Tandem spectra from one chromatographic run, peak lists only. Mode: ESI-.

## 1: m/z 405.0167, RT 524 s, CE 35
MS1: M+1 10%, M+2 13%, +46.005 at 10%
61.9878 | 17,
120.1349 | 6,
183.0284 | 6,
231.0051 | 8,
240.9890 | 100,
247.2988 | 6,
260.9956 | 67,
281.0016 | 44,
282.9813 | 7,
301.0074 | 29,
391.3599 | 6,
401.3913 | 6

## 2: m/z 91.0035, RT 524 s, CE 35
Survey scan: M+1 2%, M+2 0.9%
52.6135 | 73,
56.1308 | 100,
79.9083 | 78

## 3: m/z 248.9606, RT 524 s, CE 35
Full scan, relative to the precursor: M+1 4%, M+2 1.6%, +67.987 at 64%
112.9853 | 100

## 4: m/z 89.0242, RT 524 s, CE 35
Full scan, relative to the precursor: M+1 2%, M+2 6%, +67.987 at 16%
52.9283 | 13,
73.4452 | 13,
73.5734 | 14,
74.0287 | 13,
89.0240 | 100

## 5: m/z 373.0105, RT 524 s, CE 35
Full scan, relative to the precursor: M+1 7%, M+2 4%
61.9879 | 6,
174.9555 | 6,
178.9921 | 8,
198.9987 | 4,
228.9891 | 100,
248.9953 | 79,
269.0016 | 43,
289.0081 | 11

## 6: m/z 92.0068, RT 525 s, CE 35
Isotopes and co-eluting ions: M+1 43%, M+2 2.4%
51.1286 | 85,
51.1823 | 91,
55.5089 | 100,
55.5517 | 100,
64.8688 | 94,
65.1086 | 83,
65.6308 | 97,
69.3095 | 88,
75.6875 | 86,
79.1653 | 93,
80.0348 | 84,
80.3814 | 87,
87.7014 | 86

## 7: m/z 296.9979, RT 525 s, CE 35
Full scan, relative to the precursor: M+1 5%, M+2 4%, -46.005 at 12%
68.9955 | 100,
92.9275 | 10,
112.9852 | 76,
142.9922 | 7,
144.9914 | 5,
162.9982 | 8,
183.0119 | 21,
184.0194 | 5

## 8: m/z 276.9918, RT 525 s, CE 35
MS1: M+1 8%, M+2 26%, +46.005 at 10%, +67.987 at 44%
61.9879 | 17,
100.0600 | 8,
192.9891 | 100,
208.9360 | 11,
216.9894 | 12,
236.9965 | 10

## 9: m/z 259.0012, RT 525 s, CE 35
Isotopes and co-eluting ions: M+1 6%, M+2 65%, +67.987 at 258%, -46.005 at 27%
61.9880 | 62,
92.0268 | 17,
102.9109 | 19,
102.9484 | 100,
110.1063 | 17,
146.9381 | 88,
154.9921 | 94,
159.8616 | 14,
174.9986 | 74,
197.9114 | 16,
255.8120 | 20

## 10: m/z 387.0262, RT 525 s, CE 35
61.9879 | 26,
136.8940 | 24,
138.9066 | 14,
182.8970 | 11,
192.9886 | 10,
202.9922 | 31,
216.2115 | 10,
216.9892 | 80,
222.9985 | 100,
232.9840 | 19,
236.9956 | 19,
238.9937 | 9,
243.0045 | 66,
244.0090 | 10,
263.0106 | 60,
280.9843 | 10,
282.9801 | 55,
283.0171 | 28

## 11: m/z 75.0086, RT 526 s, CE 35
51.9652 | 22,
52.9188 | 21,
53.3192 | 27,
57.9298 | 23,
63.6126 | 26,
75.0082 | 100

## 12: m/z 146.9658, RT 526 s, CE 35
61.9881 | 100

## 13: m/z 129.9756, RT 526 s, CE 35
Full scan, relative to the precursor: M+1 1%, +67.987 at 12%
61.9881 | 100

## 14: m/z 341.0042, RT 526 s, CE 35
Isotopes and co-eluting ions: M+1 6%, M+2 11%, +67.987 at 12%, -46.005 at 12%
61.9881 | 18,
146.9653 | 5,
166.9922 | 7,
214.9938 | 6,
216.9891 | 100,
232.9841 | 7,
236.9955 | 75,
257.0012 | 24,
277.0083 | 6,
280.9853 | 10

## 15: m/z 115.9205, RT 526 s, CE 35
83.9045 | 11,
98.0242 | 11,
99.9255 | 100,
103.0040 | 10,
104.0320 | 10,
115.9204 | 60

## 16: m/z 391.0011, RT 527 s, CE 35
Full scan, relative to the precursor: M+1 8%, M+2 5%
61.9881 | 13,
119.9467 | 12,
216.9890 | 37,
266.9859 | 100,
286.9921 | 34,
306.9984 | 11

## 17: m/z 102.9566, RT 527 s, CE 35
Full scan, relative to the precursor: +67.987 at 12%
69.2313 | 95,
88.3396 | 100

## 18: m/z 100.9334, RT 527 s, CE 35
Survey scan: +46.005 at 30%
50.1615 | 83,
51.2106 | 90,
51.2341 | 89,
57.9450 | 98,
68.3122 | 100,
78.4288 | 94

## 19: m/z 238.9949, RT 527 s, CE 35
92.9954 | 15,
102.9565 | 100,
108.9904 | 11,
132.9903 | 21,
142.9919 | 10,
147.9104 | 8,
154.9922 | 27,
170.9869 | 23,
198.9829 | 13,
199.1044 | 10,
218.8644 | 8,
233.9285 | 9

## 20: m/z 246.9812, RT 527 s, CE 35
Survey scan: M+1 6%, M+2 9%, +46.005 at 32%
52.9711 | 8,
61.9879 | 10,
67.9914 | 9,
92.9953 | 10,
97.0074 | 10,
118.9922 | 13,
130.9923 | 100,
180.9890 | 25,
203.1071 | 24,
246.9810 | 23

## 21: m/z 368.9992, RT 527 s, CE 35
61.9879 | 45,
136.9317 | 24,
146.9606 | 18,
150.0090 | 18,
164.9271 | 83,
174.9557 | 42,
178.9922 | 46,
185.0016 | 18,
194.9878 | 18,
198.9984 | 18,
205.0075 | 30,
216.9893 | 79,
222.9825 | 18,
225.0140 | 45,
244.9838 | 97,
245.0204 | 29,
264.9904 | 100,
284.9966 | 29

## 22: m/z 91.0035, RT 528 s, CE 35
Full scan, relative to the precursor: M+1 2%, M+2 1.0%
52.7280 | 95,
60.8399 | 89,
63.8707 | 87,
64.0293 | 93,
67.3847 | 94,
72.6407 | 100,
80.9827 | 86

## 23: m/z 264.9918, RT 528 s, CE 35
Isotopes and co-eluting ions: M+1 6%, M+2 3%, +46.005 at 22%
61.9880 | 27,
68.9954 | 100,
96.9595 | 7,
112.9852 | 92,
130.9922 | 32,
194.9882 | 11

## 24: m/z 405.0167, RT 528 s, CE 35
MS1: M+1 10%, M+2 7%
55.0861 | 5,
61.9879 | 19,
72.9848 | 5,
92.9953 | 5,
224.2064 | 5,
240.9891 | 100,
241.8003 | 5,
246.9772 | 5,
254.9860 | 15,
260.9952 | 75,
281.0016 | 60,
301.0081 | 32,
315.2585 | 5,
321.0146 | 8

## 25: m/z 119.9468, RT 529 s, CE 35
56.0002 | 5,
56.0705 | 5,
57.9604 | 4,
61.9880 | 100,
80.0102 | 5,
115.0765 | 5

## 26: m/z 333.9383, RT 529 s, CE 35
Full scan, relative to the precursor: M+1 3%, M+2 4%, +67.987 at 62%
61.9880 | 100,
129.9754 | 72,
226.9908 | 4,
261.0726 | 4

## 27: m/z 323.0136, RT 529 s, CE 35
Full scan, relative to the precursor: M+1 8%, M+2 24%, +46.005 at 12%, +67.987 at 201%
61.9880 | 71,
119.9467 | 83,
121.0911 | 13,
129.9751 | 19,
130.9922 | 14,
142.9921 | 15,
146.9610 | 14,
152.1359 | 14,
178.9919 | 67,
192.9892 | 100,
198.9986 | 73,
216.9886 | 15,
219.0045 | 55,
239.0118 | 13,
245.8044 | 11,
256.9854 | 18,
258.9807 | 18,
282.9808 | 17

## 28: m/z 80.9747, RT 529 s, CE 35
51.1211 | 100

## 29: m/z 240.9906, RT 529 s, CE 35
104.9533 | 98,
116.9954 | 59,
137.0016 | 39,
149.9597 | 30,
149.9870 | 33,
150.0010 | 42,
150.0078 | 42,
154.9920 | 100,
157.0081 | 27,
179.9697 | 23,
180.9915 | 23,
192.9889 | 28,
220.9846 | 31,
223.7749 | 22

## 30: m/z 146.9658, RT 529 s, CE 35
61.9881 | 100

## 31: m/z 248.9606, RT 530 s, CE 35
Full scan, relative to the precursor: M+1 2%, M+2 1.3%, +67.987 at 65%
112.9853 | 100

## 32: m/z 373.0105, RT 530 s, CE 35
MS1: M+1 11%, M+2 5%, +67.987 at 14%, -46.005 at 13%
61.9879 | 10,
174.9559 | 6,
178.9923 | 9,
198.9982 | 7,
228.9891 | 100,
242.9852 | 5,
244.9844 | 6,
248.9954 | 97,
249.9977 | 4,
266.9869 | 4,
269.0017 | 45,
289.0082 | 12,
292.9848 | 6

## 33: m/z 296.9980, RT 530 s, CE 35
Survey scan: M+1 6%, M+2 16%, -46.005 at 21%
68.9954 | 81,
92.9275 | 26,
92.9950 | 11,
94.8774 | 7,
102.9564 | 13,
112.9851 | 71,
142.9924 | 11,
144.9909 | 8,
160.9753 | 10,
183.0118 | 100,
184.0197 | 14,
202.8815 | 6,
215.8247 | 7,
288.7337 | 9

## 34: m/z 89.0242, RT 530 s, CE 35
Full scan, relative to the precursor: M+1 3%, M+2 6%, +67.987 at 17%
55.4147 | 16,
60.3761 | 17,
64.1100 | 16,
65.3392 | 17,
70.5044 | 16,
80.2688 | 16,
86.1663 | 17,
89.0242 | 100

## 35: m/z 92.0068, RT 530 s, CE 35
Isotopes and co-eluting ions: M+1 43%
52.2135 | 100,
68.9273 | 87,
73.5441 | 91,
80.1453 | 87

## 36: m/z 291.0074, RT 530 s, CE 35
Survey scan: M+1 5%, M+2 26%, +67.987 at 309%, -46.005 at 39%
68.9357 | 10,
92.9953 | 10,
116.9953 | 36,
166.9924 | 56,
186.9985 | 100,
204.9892 | 21,
207.0045 | 45,
236.2482 | 12,
270.9809 | 18

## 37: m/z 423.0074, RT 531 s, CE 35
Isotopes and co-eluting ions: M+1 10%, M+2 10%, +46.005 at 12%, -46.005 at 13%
59.0076 | 4,
61.9879 | 12,
66.0697 | 4,
81.8834 | 5,
116.9954 | 5,
197.1478 | 4,
218.9824 | 7,
228.9891 | 7,
229.7602 | 5,
248.9955 | 13,
252.9909 | 4,
256.9843 | 6,
275.0856 | 4,
278.9861 | 100,
296.9978 | 7,
298.9918 | 56,
318.9980 | 23,
339.0048 | 8

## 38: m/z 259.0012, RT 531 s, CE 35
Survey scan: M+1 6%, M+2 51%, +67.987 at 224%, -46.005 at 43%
53.8984 | 19,
61.9879 | 44,
68.9955 | 18,
93.0690 | 14,
102.9485 | 87,
111.0058 | 21,
118.9944 | 18,
142.1708 | 15,
146.9382 | 100,
154.9923 | 80,
167.9760 | 14,
174.9985 | 55,
188.9983 | 16,
245.1769 | 15

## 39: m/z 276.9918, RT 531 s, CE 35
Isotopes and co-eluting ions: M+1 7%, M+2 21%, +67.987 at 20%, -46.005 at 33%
61.0473 | 11,
61.9880 | 17,
92.9268 | 10,
119.8713 | 12,
141.0330 | 9,
149.9964 | 13,
150.0097 | 14,
150.0164 | 13,
192.9891 | 100

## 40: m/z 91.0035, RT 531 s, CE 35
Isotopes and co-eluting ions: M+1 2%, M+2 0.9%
51.1547 | 77,
51.6986 | 91,
52.3413 | 94,
52.6552 | 96,
53.2185 | 77,
57.2834 | 83,
57.9820 | 100,
58.2582 | 72,
71.7489 | 95,
72.6751 | 84,
76.3200 | 86,
76.3424 | 82,
77.1544 | 78

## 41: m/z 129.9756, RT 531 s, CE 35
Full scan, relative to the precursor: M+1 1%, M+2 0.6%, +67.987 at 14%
61.9881 | 100

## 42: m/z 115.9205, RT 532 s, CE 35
62.9829 | 10,
70.9035 | 12,
99.9254 | 100,
115.9204 | 70

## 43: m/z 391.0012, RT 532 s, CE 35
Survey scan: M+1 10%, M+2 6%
61.9881 | 11,
119.9466 | 14,
216.9889 | 33,
266.9861 | 100,
286.9921 | 41,
306.9985 | 14

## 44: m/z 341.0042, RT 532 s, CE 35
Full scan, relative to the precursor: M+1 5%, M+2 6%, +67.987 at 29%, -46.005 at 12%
61.9880 | 22,
119.9466 | 6,
146.9653 | 5,
157.0688 | 5,
166.9917 | 9,
192.9890 | 6,
194.9866 | 6,
214.9938 | 11,
216.9892 | 100,
232.9840 | 9,
236.9954 | 94,
240.9898 | 5,
257.0018 | 25,
260.9792 | 5,
277.0077 | 4,
280.9846 | 11,
286.7044 | 5,
321.7783 | 5

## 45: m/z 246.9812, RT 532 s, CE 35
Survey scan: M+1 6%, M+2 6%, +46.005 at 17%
92.9954 | 14,
130.9922 | 100,
150.9539 | 10,
180.9890 | 15,
182.8603 | 7,
246.9806 | 14

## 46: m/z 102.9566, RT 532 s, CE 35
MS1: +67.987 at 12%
52.8085 | 98,
53.5835 | 90,
76.1517 | 87,
93.2954 | 100,
98.6185 | 88

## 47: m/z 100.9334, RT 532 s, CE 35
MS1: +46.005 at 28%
55.2387 | 100,
58.8772 | 78,
60.6202 | 82,
68.0053 | 86,
72.6056 | 97,
74.0496 | 85,
77.6959 | 78,
86.5786 | 79

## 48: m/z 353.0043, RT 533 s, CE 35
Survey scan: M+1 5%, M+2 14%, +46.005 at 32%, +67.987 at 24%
61.9878 | 24,
148.9491 | 48,
149.9848 | 22,
149.9980 | 19,
150.1614 | 16,
154.9921 | 16,
178.9922 | 20,
204.9887 | 18,
206.9864 | 16,
209.0027 | 21,
221.0377 | 16,
228.9892 | 90,
244.9851 | 18,
246.9989 | 18,
248.9948 | 100,
266.9871 | 18,
267.0056 | 16,
269.0018 | 35

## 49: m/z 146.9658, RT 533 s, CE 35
61.9881 | 100

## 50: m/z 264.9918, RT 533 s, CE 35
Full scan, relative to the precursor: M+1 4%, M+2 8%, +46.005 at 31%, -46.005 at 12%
61.8846 | 7,
61.9881 | 84,
68.9954 | 100,
93.0039 | 7,
96.9596 | 27,
112.9852 | 89,
129.9753 | 16,
130.9923 | 67,
175.0650 | 8,
194.9881 | 22,
219.8450 | 20

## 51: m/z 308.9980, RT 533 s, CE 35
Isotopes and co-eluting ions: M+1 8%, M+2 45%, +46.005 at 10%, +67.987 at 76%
61.9879 | 7,
104.9535 | 23,
116.0471 | 5,
154.9922 | 6,
182.9869 | 5,
204.9891 | 100,
224.9952 | 32,
245.0016 | 5,
248.9795 | 9,
248.9950 | 5

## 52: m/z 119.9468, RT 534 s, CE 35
59.5330 | 4,
61.9881 | 100,
67.1571 | 4,
71.0524 | 4,
81.7940 | 4

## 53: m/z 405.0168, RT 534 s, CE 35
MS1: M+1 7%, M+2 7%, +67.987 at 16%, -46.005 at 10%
61.9879 | 18,
76.0962 | 5,
92.9956 | 5,
136.8549 | 4,
159.1461 | 5,
190.9921 | 6,
204.9894 | 7,
231.0040 | 5,
240.9890 | 100,
254.9859 | 24,
256.9840 | 7,
260.9953 | 79,
281.0016 | 75,
301.0074 | 23,
321.0135 | 10,
324.9910 | 5,
384.1801 | 5,
391.1402 | 5

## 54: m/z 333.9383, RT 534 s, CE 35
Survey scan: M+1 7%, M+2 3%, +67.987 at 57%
61.9881 | 100,
129.9754 | 81

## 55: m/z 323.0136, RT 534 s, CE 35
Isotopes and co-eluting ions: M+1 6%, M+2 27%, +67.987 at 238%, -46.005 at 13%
61.9880 | 41,
92.9953 | 10,
102.9562 | 8,
119.9465 | 36,
154.9919 | 12,
166.9920 | 7,
178.9925 | 31,
192.9891 | 100,
194.9872 | 8,
198.9987 | 38,
204.9886 | 9,
216.9892 | 26,
219.0047 | 26,
230.9856 | 11,
242.9887 | 9,
254.9853 | 13,
258.9804 | 15,
282.9807 | 21

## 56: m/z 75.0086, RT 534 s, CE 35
57.6314 | 28,
59.0455 | 28,
65.4003 | 31,
72.5937 | 30,
75.0082 | 100

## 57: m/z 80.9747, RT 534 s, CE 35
53.3036 | 100,
57.5024 | 89,
66.0350 | 91,
70.1077 | 95,
73.0559 | 90

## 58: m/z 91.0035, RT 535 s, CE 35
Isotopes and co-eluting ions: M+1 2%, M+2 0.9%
56.2203 | 100,
83.1420 | 96

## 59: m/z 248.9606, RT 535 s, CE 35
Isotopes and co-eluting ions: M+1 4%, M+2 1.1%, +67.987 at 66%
112.9853 | 100

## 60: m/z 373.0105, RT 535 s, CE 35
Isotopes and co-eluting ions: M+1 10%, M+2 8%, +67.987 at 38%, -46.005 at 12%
61.9879 | 13,
92.9951 | 7,
146.9610 | 7,
174.9555 | 7,
178.9921 | 14,
184.8034 | 4,
198.9985 | 5,
228.9890 | 100,
242.9855 | 22,
248.9953 | 85,
269.0016 | 49,
289.0078 | 8,
292.9855 | 4

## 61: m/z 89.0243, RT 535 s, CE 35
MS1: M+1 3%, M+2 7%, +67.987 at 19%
65.6234 | 15,
89.0241 | 100

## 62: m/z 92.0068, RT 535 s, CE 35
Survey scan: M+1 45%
51.4737 | 100,
58.2496 | 85,
58.6001 | 83,
59.9904 | 83,
74.8320 | 82,
85.7825 | 86

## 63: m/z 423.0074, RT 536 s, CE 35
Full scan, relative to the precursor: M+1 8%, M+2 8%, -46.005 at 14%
61.9878 | 8,
92.9954 | 4,
150.9466 | 4,
204.9888 | 5,
228.9890 | 9,
248.9955 | 13,
278.9859 | 100,
279.9896 | 4,
298.9921 | 58,
318.9985 | 26,
339.0066 | 5,
362.9879 | 5

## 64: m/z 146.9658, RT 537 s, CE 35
61.9881 | 100

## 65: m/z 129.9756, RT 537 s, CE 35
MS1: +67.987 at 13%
61.9880 | 100

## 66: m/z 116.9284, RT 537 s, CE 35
62.9051 | 5,
73.0291 | 11,
78.8780 | 5,
99.9255 | 100,
100.9254 | 6,
104.9861 | 5,
116.9282 | 84

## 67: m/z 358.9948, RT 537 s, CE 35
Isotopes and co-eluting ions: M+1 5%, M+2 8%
61.9879 | 7,
92.9954 | 9,
204.9889 | 8,
254.9859 | 100,
274.9923 | 20

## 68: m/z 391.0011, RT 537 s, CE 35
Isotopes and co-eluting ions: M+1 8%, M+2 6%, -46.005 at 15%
61.9881 | 10,
119.9464 | 12,
216.9891 | 26,
244.9837 | 5,
264.9904 | 5,
266.9861 | 100,
286.9924 | 46,
306.9986 | 13

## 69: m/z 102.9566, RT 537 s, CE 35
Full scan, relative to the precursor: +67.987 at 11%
58.6496 | 93,
66.0498 | 81,
66.2124 | 76,
81.0847 | 81,
81.1810 | 75,
83.3671 | 99,
98.6297 | 100,
99.0272 | 81

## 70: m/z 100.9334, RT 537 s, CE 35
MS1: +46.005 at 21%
51.5191 | 78,
54.5908 | 76,
58.3946 | 100,
68.5213 | 78,
74.8206 | 75,
75.2795 | 81,
77.2618 | 92

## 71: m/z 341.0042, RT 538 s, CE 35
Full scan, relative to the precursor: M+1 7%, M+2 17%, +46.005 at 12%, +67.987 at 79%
61.9879 | 21,
66.9023 | 5,
76.0586 | 5,
105.8595 | 5,
119.9465 | 6,
146.9656 | 13,
166.9913 | 7,
204.9880 | 6,
214.8803 | 6,
214.9934 | 6,
216.9890 | 100,
232.9841 | 7,
236.9954 | 82,
254.9864 | 8,
257.0016 | 40,
260.9773 | 7,
260.9937 | 6,
320.9981 | 6

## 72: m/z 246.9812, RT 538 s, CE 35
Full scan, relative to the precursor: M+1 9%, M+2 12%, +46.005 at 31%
50.9395 | 15,
92.9953 | 26,
130.9921 | 100,
178.9923 | 27,
180.9892 | 25,
197.1122 | 16

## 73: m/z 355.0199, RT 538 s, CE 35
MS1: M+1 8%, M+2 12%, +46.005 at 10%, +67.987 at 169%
61.9879 | 19,
76.8741 | 11,
140.9953 | 11,
150.9469 | 13,
154.9920 | 20,
190.9920 | 52,
204.9893 | 100,
210.9986 | 89,
220.9839 | 24,
224.9953 | 17,
231.0047 | 84,
242.9858 | 17,
248.9787 | 17,
251.0113 | 40,
266.9860 | 17,
270.9810 | 38,
271.0168 | 15,
274.9948 | 11

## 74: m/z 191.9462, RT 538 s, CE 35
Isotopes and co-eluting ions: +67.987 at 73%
61.9880 | 100,
62.6555 | 11,
68.2444 | 10,
74.6166 | 10,
94.2166 | 9,
140.6358 | 11,
173.5560 | 13

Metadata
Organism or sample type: Vibrio cholerae
Mass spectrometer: Thermo Fusion Orbitrap
Material: bacterial cells
Method: rp neg
Strain: N16961 background
Run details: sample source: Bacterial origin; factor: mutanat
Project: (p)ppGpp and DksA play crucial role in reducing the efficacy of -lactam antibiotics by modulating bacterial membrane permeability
